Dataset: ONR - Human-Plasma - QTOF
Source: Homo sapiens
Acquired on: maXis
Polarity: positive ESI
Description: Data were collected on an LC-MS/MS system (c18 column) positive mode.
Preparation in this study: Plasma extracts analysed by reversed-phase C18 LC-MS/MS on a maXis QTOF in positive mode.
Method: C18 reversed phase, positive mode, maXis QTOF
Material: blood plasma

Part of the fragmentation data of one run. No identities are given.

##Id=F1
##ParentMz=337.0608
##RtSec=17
1. MZ:132.0022 I:458
2. MZ:134.0174 I:33
3. MZ:138.0507 I:111
4. MZ:146.0170 I:411
5. MZ:160.0328 I:82
6. MZ:164.0294 I:49
7. MZ:175.0431 I:152
8. MZ:178.0079 I:313
9. MZ:182.0411 I:62
10. MZ:189.0592 I:57
11. MZ:191.0775 I:33
12. MZ:203.0401 I:30
13. MZ:203.0752 I:272
14. MZ:204.0228 I:632
15. MZ:205.0253 I:39
16. MZ:217.0532 I:92
17. MZ:221.0505 I:101
18. MZ:221.0846 I:47
19. MZ:231.0573 I:58
20. MZ:233.0501 I:192
21. MZ:235.0666 I:71
22. MZ:247.0628 I:62
23. MZ:261.0461 I:137
24. MZ:279.0552 I:568
25. MZ:280.0600 I:58
26. MZ:289.0620 I:52
27. MZ:317.0556 I:44
28. MZ:337.0601 I:1000

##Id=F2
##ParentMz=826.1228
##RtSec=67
1. MZ:175.0345 I:45
2. MZ:188.0692 I:252
3. MZ:189.0733 I:42
4. MZ:205.0960 I:140
5. MZ:249.0592 I:193
6. MZ:621.9561 I:35
7. MZ:622.0297 I:1000
8. MZ:623.0270 I:180
9. MZ:644.0029 I:46

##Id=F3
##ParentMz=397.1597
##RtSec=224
1. MZ:361.1834 I:66
2. MZ:362.1833 I:13
3. MZ:397.1588 I:1000

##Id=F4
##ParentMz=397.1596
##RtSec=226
1. MZ:214.9164 I:10
2. MZ:232.1665 I:18
3. MZ:361.1841 I:66
4. MZ:362.1887 I:20
5. MZ:397.1594 I:1000

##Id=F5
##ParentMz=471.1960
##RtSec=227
1. MZ:108.0420 I:8
2. MZ:113.0215 I:7
3. MZ:156.0737 I:15
4. MZ:245.0967 I:5
5. MZ:259.1169 I:8
6. MZ:311.0804 I:7
7. MZ:353.0876 I:10
8. MZ:361.1828 I:6
9. MZ:435.2186 I:77
10. MZ:436.2193 I:18
11. MZ:471.1960 I:1000

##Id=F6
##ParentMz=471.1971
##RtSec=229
1. MZ:156.0757 I:44
2. MZ:254.1012 I:25
3. MZ:318.0642 I:25
4. MZ:435.2201 I:105
5. MZ:436.2278 I:42
6. MZ:471.1950 I:1000

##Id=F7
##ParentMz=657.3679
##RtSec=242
1. MZ:140.0718 I:42
2. MZ:657.3672 I:1000

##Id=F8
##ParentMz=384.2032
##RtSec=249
1. MZ:381.6942 I:142
2. MZ:384.2036 I:1000

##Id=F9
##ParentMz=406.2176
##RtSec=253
1. MZ:246.1813 I:262
2. MZ:404.2065 I:111
3. MZ:406.2180 I:1000

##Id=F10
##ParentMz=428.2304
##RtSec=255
1. MZ:89.0587 I:51
2. MZ:133.0865 I:25
3. MZ:425.2159 I:39
4. MZ:428.2296 I:1000

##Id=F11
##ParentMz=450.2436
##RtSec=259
1. MZ:277.0947 I:25
2. MZ:304.1889 I:23
3. MZ:417.2111 I:25
4. MZ:425.2106 I:19
5. MZ:447.2327 I:69
6. MZ:447.7359 I:38
7. MZ:450.2429 I:1000

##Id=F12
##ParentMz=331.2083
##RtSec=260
1. MZ:184.0736 I:26
2. MZ:242.9530 I:26
3. MZ:243.1542 I:37
4. MZ:255.1128 I:111
5. MZ:329.1917 I:54
6. MZ:331.2078 I:1000

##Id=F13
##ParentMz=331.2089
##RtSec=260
1. MZ:199.1213 I:19
2. MZ:227.1149 I:56
3. MZ:255.1119 I:146
4. MZ:256.1174 I:29
5. MZ:294.2459 I:20
6. MZ:301.1145 I:20
7. MZ:329.1947 I:39
8. MZ:331.2090 I:1000

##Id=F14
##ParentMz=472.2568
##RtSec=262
1. MZ:89.0574 I:19
2. MZ:231.0639 I:19
3. MZ:290.2104 I:57
4. MZ:308.2204 I:21
5. MZ:469.1646 I:42
6. MZ:469.2479 I:50
7. MZ:469.2965 I:20
8. MZ:469.7401 I:24
9. MZ:472.2554 I:1000

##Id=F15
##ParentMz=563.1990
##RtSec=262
1. MZ:345.1908 I:10
2. MZ:351.1161 I:11
3. MZ:361.1816 I:7
4. MZ:389.2271 I:10
5. MZ:491.2445 I:26
6. MZ:527.2243 I:115
7. MZ:528.2275 I:19
8. MZ:529.2207 I:35
9. MZ:530.2213 I:9
10. MZ:563.1992 I:1000

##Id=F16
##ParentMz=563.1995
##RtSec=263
1. MZ:253.1392 I:9
2. MZ:345.1902 I:15
3. MZ:389.2288 I:32
4. MZ:491.2473 I:14
5. MZ:527.2216 I:122
6. MZ:528.2330 I:27
7. MZ:529.2175 I:22
8. MZ:530.2179 I:10
9. MZ:560.2916 I:10
10. MZ:563.1996 I:1000

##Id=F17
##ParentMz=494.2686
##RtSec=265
1. MZ:133.0839 I:37
2. MZ:142.9367 I:41
3. MZ:332.2196 I:68
4. MZ:454.1839 I:32
5. MZ:455.1803 I:43
6. MZ:456.1736 I:28
7. MZ:491.1602 I:835
8. MZ:491.2706 I:33
9. MZ:492.1614 I:242
10. MZ:492.2995 I:120
11. MZ:494.2689 I:1000

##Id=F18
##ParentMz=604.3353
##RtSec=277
1. MZ:133.0847 I:41
2. MZ:299.1390 I:37
3. MZ:604.3355 I:1000

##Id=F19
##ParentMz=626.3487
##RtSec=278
1. MZ:477.9879 I:33
2. MZ:478.9932 I:47
3. MZ:540.0046 I:42
4. MZ:541.0120 I:69
5. MZ:542.0197 I:46
6. MZ:622.0327 I:63
7. MZ:623.0316 I:1000
8. MZ:624.0331 I:283
9. MZ:626.3485 I:368

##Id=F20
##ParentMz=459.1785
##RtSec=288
1. MZ:130.9993 I:78
2. MZ:142.9367 I:88
3. MZ:207.0393 I:32
4. MZ:243.0537 I:34
5. MZ:245.0568 I:91
6. MZ:265.0717 I:34
7. MZ:267.0687 I:36
8. MZ:323.0952 I:126
9. MZ:341.1047 I:499
10. MZ:342.1093 I:61
11. MZ:359.1147 I:102
12. MZ:360.1201 I:34
13. MZ:379.1291 I:33
14. MZ:397.1291 I:83
15. MZ:399.1889 I:33
16. MZ:415.1414 I:1000
17. MZ:416.1476 I:199
18. MZ:417.1396 I:40

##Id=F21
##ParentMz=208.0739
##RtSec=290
1. MZ:84.9602 I:75
2. MZ:95.0497 I:68
3. MZ:98.9746 I:69
4. MZ:107.0479 I:842
5. MZ:109.0214 I:86
6. MZ:112.9891 I:145
7. MZ:115.0514 I:80
8. MZ:119.0123 I:57
9. MZ:119.0498 I:172
10. MZ:123.0335 I:62
11. MZ:126.0217 I:52
12. MZ:132.9947 I:177
13. MZ:135.0252 I:67
14. MZ:135.0793 I:1000
15. MZ:152.0466 I:113
16. MZ:156.0512 I:52
17. MZ:161.0537 I:157
18. MZ:161.0965 I:131
19. MZ:162.0434 I:146
20. MZ:163.0064 I:76
21. MZ:165.0678 I:62
22. MZ:167.0528 I:68
23. MZ:169.0175 I:53
24. MZ:174.0605 I:118
25. MZ:178.0761 I:52
26. MZ:187.0288 I:78
27. MZ:195.0820 I:79
28. MZ:196.0864 I:101

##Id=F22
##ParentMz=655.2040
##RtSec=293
1. MZ:619.2253 I:106
2. MZ:621.2018 I:33
3. MZ:655.2031 I:1000

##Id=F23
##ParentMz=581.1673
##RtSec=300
1. MZ:363.1578 I:46
2. MZ:545.1850 I:47
3. MZ:581.1669 I:1000

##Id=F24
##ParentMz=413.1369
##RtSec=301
1. MZ:93.0719 I:44
2. MZ:119.0823 I:44
3. MZ:142.9371 I:1000
4. MZ:144.9377 I:64
5. MZ:147.1152 I:66
6. MZ:157.0973 I:85
7. MZ:160.9479 I:57
8. MZ:197.1308 I:78
9. MZ:213.1620 I:45
10. MZ:214.9102 I:36
11. MZ:253.1920 I:174

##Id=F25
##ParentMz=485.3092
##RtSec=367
1. MZ:483.2974 I:107
2. MZ:485.3064 I:1000

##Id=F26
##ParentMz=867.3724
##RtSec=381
1. MZ:437.1901 I:73
2. MZ:453.1671 I:1000
3. MZ:454.1697 I:281
4. MZ:455.1696 I:105

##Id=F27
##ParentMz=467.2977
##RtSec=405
1. MZ:80.9472 I:45
2. MZ:135.0827 I:70
3. MZ:372.1775 I:53
4. MZ:465.2787 I:229
5. MZ:467.2991 I:1000

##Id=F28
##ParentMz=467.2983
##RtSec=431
1. MZ:194.9322 I:88
2. MZ:465.2776 I:50
3. MZ:467.2970 I:1000

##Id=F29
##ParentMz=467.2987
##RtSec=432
1. MZ:262.9221 I:58
2. MZ:419.1795 I:55
3. MZ:465.2820 I:142
4. MZ:467.3006 I:1000

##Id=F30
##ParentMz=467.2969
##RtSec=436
1. MZ:331.2633 I:70
2. MZ:385.2914 I:77
3. MZ:429.3382 I:85
4. MZ:465.2779 I:106
5. MZ:467.2945 I:1000
